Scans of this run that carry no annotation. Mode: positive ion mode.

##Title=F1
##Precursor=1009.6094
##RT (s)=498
peak 467.259 / 0.8
peak 525.309 / 1.2
peak 541.380 / 1.4
peak 542.389 / 0.6
peak 543.411 / 1.2
peak 565.345 / 1.1
peak 695.404 / 0.9
peak 723.430 / 1.0
peak 763.465 / 0.6
peak 781.469 / 1.2
peak 782.477 / 0.7
peak 821.506 / 0.8
peak 1007.589 / 0.9
peak 1009.609 / 100.0
//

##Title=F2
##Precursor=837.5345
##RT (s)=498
peak 89.060 / 0.8
peak 103.075 / 0.6
peak 133.083 / 2.3
peak 147.098 / 0.8
peak 177.112 / 0.8
peak 184.074 / 3.3
peak 191.128 / 1.4
peak 581.358 / 0.5
peak 835.528 / 0.5
peak 837.534 / 100.0
//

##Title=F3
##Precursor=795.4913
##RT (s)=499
peak 89.061 / 12.3
peak 103.074 / 14.1
peak 131.108 / 7.0
peak 133.086 / 57.0
peak 147.102 / 23.5
peak 177.111 / 29.9
peak 184.071 / 22.9
peak 191.129 / 21.6
peak 205.146 / 8.9
peak 221.136 / 6.1
peak 249.172 / 8.1
peak 793.399 / 8.8
peak 793.512 / 83.5
peak 795.493 / 100.0
//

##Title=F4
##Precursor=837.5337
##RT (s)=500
peak 89.060 / 1.0
peak 133.085 / 4.7
peak 147.101 / 1.5
peak 161.115 / 0.9
peak 177.108 / 1.9
peak 184.074 / 5.5
peak 189.111 / 1.6
peak 191.126 / 1.2
peak 213.109 / 0.8
peak 257.174 / 0.7
peak 652.606 / 0.6
peak 776.593 / 0.7
peak 835.508 / 0.8
peak 837.534 / 100.0
//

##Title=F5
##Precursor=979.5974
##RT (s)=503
peak 427.268 / 0.5
peak 428.274 / 0.6
peak 513.346 / 0.6
peak 514.347 / 0.6
peak 979.598 / 100.0
//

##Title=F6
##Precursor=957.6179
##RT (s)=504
peak 171.102 / 14.1
peak 189.112 / 37.2
peak 239.165 / 19.1
peak 257.175 / 94.0
peak 258.180 / 15.1
peak 409.259 / 13.4
peak 427.269 / 87.4
peak 428.274 / 21.3
peak 513.343 / 100.0
peak 514.346 / 28.1
peak 683.439 / 32.6
peak 769.513 / 15.2
peak 939.604 / 19.9
peak 940.604 / 12.6
//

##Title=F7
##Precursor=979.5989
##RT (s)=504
peak 189.112 / 0.5
peak 257.172 / 0.7
peak 428.272 / 0.6
peak 467.260 / 0.5
peak 513.338 / 0.7
peak 514.350 / 0.6
peak 979.587 / 100.0
//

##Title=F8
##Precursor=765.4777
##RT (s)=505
peak 89.061 / 2.2
peak 103.073 / 2.8
peak 129.092 / 1.8
peak 133.086 / 13.5
peak 147.102 / 3.4
peak 159.136 / 2.7
peak 177.111 / 5.3
peak 184.072 / 2.2
peak 191.125 / 4.9
peak 205.144 / 2.2
peak 403.216 / 3.3
peak 406.332 / 2.2
peak 473.220 / 2.1
peak 765.476 / 100.0
//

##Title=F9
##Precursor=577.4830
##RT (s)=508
peak 95.084 / 29.2
peak 109.099 / 39.6
peak 121.103 / 42.9
peak 123.118 / 26.9
peak 125.094 / 20.5
peak 133.103 / 25.9
peak 147.117 / 100.0
peak 165.129 / 50.6
peak 175.149 / 29.1
peak 184.073 / 39.0
peak 245.228 / 40.9
peak 263.240 / 21.7
peak 463.375 / 30.1
peak 577.491 / 29.9
//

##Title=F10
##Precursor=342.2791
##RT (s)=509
peak 86.097 / 7.7
peak 98.986 / 5.2
peak 109.097 / 7.7
peak 124.998 / 35.2
peak 184.074 / 100.0
peak 185.077 / 6.5
peak 262.255 / 50.9
peak 263.229 / 5.1
peak 263.257 / 14.0
//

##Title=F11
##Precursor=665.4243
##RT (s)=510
peak 89.057 / 7.8
peak 101.062 / 3.8
peak 133.088 / 22.1
peak 147.105 / 5.7
peak 177.113 / 9.7
peak 184.074 / 7.8
peak 199.174 / 5.1
peak 229.141 / 5.5
peak 437.287 / 22.1
peak 467.263 / 8.3
peak 477.323 / 8.5
peak 507.291 / 4.4
peak 663.401 / 4.8
peak 665.422 / 100.0
//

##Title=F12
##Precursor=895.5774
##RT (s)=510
peak 89.057 / 3.5
peak 101.061 / 2.5
peak 133.086 / 8.3
peak 147.099 / 6.1
peak 159.135 / 3.9
peak 184.073 / 4.7
peak 191.127 / 5.9
peak 203.163 / 4.1
peak 205.144 / 2.6
peak 219.160 / 2.6
peak 235.154 / 2.7
peak 373.217 / 2.6
peak 563.345 / 2.4
peak 895.573 / 100.0
//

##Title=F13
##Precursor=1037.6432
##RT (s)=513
peak 133.086 / 1.0
peak 257.177 / 0.6
peak 258.181 / 0.6
peak 315.223 / 0.6
peak 427.271 / 0.8
peak 514.346 / 0.7
peak 553.332 / 0.8
peak 723.435 / 0.9
peak 724.427 / 0.6
peak 1035.641 / 1.2
peak 1037.640 / 100.0
//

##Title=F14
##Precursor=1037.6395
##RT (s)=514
peak 133.088 / 0.7
peak 257.178 / 1.0
peak 593.369 / 0.7
peak 723.420 / 0.9
peak 763.459 / 0.5
peak 809.502 / 0.6
peak 1035.631 / 0.8
peak 1037.641 / 100.0
//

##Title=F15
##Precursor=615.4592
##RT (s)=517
peak 95.085 / 6.9
peak 101.059 / 7.2
peak 133.084 / 21.7
peak 155.144 / 7.4
peak 184.074 / 12.8
peak 191.129 / 6.7
peak 263.236 / 7.6
peak 279.225 / 9.9
peak 299.255 / 6.7
peak 335.223 / 10.9
peak 337.232 / 12.6
peak 339.253 / 8.1
peak 613.458 / 17.6
peak 615.463 / 100.0
//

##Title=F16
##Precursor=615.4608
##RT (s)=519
peak 89.059 / 8.6
peak 109.096 / 4.9
peak 133.084 / 12.5
peak 137.129 / 5.6
peak 184.072 / 5.1
peak 189.109 / 5.1
peak 191.129 / 5.8
peak 296.231 / 5.4
peak 299.257 / 4.7
peak 335.219 / 11.4
peak 337.238 / 15.1
peak 339.257 / 7.6
peak 613.450 / 12.2
peak 615.459 / 100.0
//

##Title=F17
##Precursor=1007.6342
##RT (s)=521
peak 133.084 / 3.2
peak 177.116 / 3.3
peak 184.076 / 4.6
peak 191.138 / 1.7
peak 203.162 / 1.9
peak 249.168 / 1.7
peak 338.153 / 1.6
peak 427.279 / 1.7
peak 443.295 / 1.8
peak 517.389 / 3.9
peak 542.386 / 1.8
peak 598.457 / 1.6
peak 1005.622 / 1.8
peak 1007.634 / 100.0
//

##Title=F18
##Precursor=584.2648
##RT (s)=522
peak 227.118 / 3.5
peak 269.103 / 2.6
peak 271.145 / 2.4
peak 286.131 / 22.5
peak 287.134 / 5.7
peak 299.139 / 100.0
peak 300.142 / 18.2
//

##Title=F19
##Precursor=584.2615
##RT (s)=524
peak 211.088 / 2.5
peak 227.119 / 5.1
peak 269.103 / 2.8
peak 271.108 / 2.4
peak 271.145 / 2.6
peak 286.131 / 20.1
peak 287.135 / 3.5
peak 299.139 / 100.0
peak 300.142 / 17.9
peak 301.147 / 2.1
peak 584.263 / 2.7
//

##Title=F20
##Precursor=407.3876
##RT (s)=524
peak 86.097 / 4.8
peak 97.099 / 4.4
peak 105.072 / 3.4
peak 124.998 / 13.5
peak 127.086 / 3.0
peak 147.066 / 2.9
peak 161.134 / 2.9
peak 173.129 / 3.0
peak 184.024 / 2.8
peak 184.074 / 100.0
peak 185.085 / 4.1
peak 262.253 / 21.0
peak 264.267 / 32.0
peak 265.272 / 8.4
//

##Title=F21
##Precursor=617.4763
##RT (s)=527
peak 103.076 / 4.1
peak 133.086 / 4.5
peak 177.114 / 2.7
peak 191.126 / 2.8
peak 335.219 / 10.9
peak 336.224 / 4.1
peak 337.243 / 16.1
peak 338.233 / 4.4
peak 339.254 / 10.6
peak 340.263 / 3.5
peak 477.991 / 3.6
peak 540.004 / 8.3
peak 615.466 / 54.9
peak 617.482 / 100.0
//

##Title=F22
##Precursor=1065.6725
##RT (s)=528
peak 133.084 / 0.7
peak 147.098 / 0.5
peak 189.109 / 0.5
peak 343.251 / 0.5
peak 427.273 / 0.5
peak 428.281 / 0.5
peak 617.467 / 0.8
peak 1027.672 / 0.5
peak 1063.659 / 1.0
peak 1065.672 / 100.0
//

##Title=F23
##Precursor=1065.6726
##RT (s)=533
peak 101.034 / 3.8
peak 101.060 / 4.1
peak 133.090 / 4.1
peak 147.101 / 7.9
peak 159.137 / 6.9
peak 177.116 / 6.3
peak 184.075 / 9.6
peak 189.117 / 4.7
peak 271.198 / 4.2
peak 513.322 / 4.4
peak 617.476 / 13.2
peak 623.502 / 12.3
peak 1063.652 / 5.5
peak 1065.672 / 100.0
//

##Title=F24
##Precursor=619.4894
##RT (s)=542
peak 331.954 / 11.5
peak 337.234 / 48.3
peak 339.250 / 73.6
peak 340.254 / 13.8
peak 393.970 / 17.3
peak 413.974 / 10.1
peak 415.977 / 9.4
peak 455.987 / 17.0
peak 475.996 / 19.7
peak 477.990 / 35.2
peak 540.008 / 93.4
peak 558.018 / 32.3
peak 617.476 / 64.6
peak 619.490 / 100.0
//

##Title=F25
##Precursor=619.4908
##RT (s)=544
peak 331.956 / 10.4
peak 337.234 / 35.1
peak 339.250 / 91.9
peak 340.255 / 21.2
peak 393.971 / 24.4
peak 413.977 / 16.3
peak 415.972 / 17.3
peak 455.991 / 18.3
peak 475.994 / 24.3
peak 477.990 / 38.8
peak 540.007 / 98.9
peak 558.018 / 30.6
peak 617.475 / 53.3
peak 619.490 / 100.0
//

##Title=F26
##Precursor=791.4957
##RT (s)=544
peak 133.085 / 14.8
peak 147.101 / 10.7
peak 159.140 / 3.7
peak 177.112 / 5.8
peak 184.073 / 100.0
peak 185.077 / 15.7
peak 191.128 / 9.3
peak 205.142 / 5.5
peak 265.252 / 3.9
peak 339.292 / 3.8
peak 649.521 / 49.2
peak 650.521 / 17.4
peak 651.527 / 4.7
peak 791.493 / 100.0
//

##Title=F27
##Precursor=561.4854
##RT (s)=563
peak 107.084 / 9.7
peak 133.102 / 9.5
peak 149.131 / 11.1
peak 161.134 / 13.4
peak 233.232 / 10.3
peak 281.294 / 9.5
peak 282.280 / 100.0
peak 299.307 / 14.2
peak 307.269 / 16.6
peak 309.324 / 11.9
peak 310.310 / 76.0
peak 419.392 / 11.9
peak 559.477 / 21.6
peak 561.478 / 27.5
//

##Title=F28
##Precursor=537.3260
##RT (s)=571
peak 253.044 / 90.3
peak 254.047 / 11.8
peak 281.298 / 7.9
peak 282.278 / 28.0
peak 283.283 / 9.2
peak 309.104 / 100.0
peak 310.109 / 18.2
peak 327.119 / 6.5
peak 365.166 / 89.0
peak 366.171 / 27.1
peak 421.233 / 11.0
peak 422.238 / 5.9
peak 499.279 / 12.5
peak 535.393 / 6.9
//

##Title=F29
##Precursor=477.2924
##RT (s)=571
peak 147.114 / 11.1
peak 158.106 / 4.0
peak 199.115 / 4.2
peak 251.043 / 4.9
peak 253.042 / 100.0
peak 254.018 / 5.0
peak 254.047 / 13.5
peak 271.053 / 7.6
peak 307.107 / 9.8
peak 309.106 / 30.1
peak 365.173 / 16.2
peak 366.169 / 8.2
peak 475.294 / 4.3
//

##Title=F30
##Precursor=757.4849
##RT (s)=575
peak 103.075 / 18.0
peak 129.093 / 8.5
peak 133.084 / 23.6
peak 147.101 / 19.9
peak 158.096 / 9.4
peak 159.136 / 13.0
peak 177.115 / 8.6
peak 180.107 / 9.2
peak 184.074 / 100.0
peak 191.127 / 20.2
peak 199.095 / 8.4
peak 205.143 / 15.0
peak 213.107 / 10.0
peak 297.194 / 8.6
//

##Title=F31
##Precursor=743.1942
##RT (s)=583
peak 101.059 / 15.5
peak 133.086 / 29.0
peak 147.104 / 16.5
peak 167.054 / 31.3
peak 239.094 / 44.5
peak 299.062 / 100.0
peak 300.065 / 36.7
peak 313.272 / 61.6
peak 341.016 / 14.7
peak 344.976 / 20.4
peak 359.029 / 42.7
peak 415.041 / 25.7
peak 599.501 / 55.9
peak 600.506 / 26.4
//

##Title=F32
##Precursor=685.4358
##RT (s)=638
peak 685.321 / 2.8
peak 685.437 / 100.0
//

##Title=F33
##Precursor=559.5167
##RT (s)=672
peak 238.117 / 4.5
peak 559.517 / 100.0
//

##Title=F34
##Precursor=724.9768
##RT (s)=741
peak 582.016 / 17.4
peak 602.022 / 7.7
peak 663.948 / 6.5
peak 681.959 / 14.4
peak 683.953 / 24.2
peak 685.955 / 9.7
peak 701.868 / 4.4
peak 701.963 / 100.0
peak 702.970 / 18.3
peak 703.959 / 48.9
peak 704.954 / 6.6
peak 711.961 / 17.2
peak 713.956 / 7.2
peak 724.987 / 5.8
//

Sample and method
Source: Homo sapiens
Acquired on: maXis
Material: plasma
Project: S aureus infection biomarkers
Accession: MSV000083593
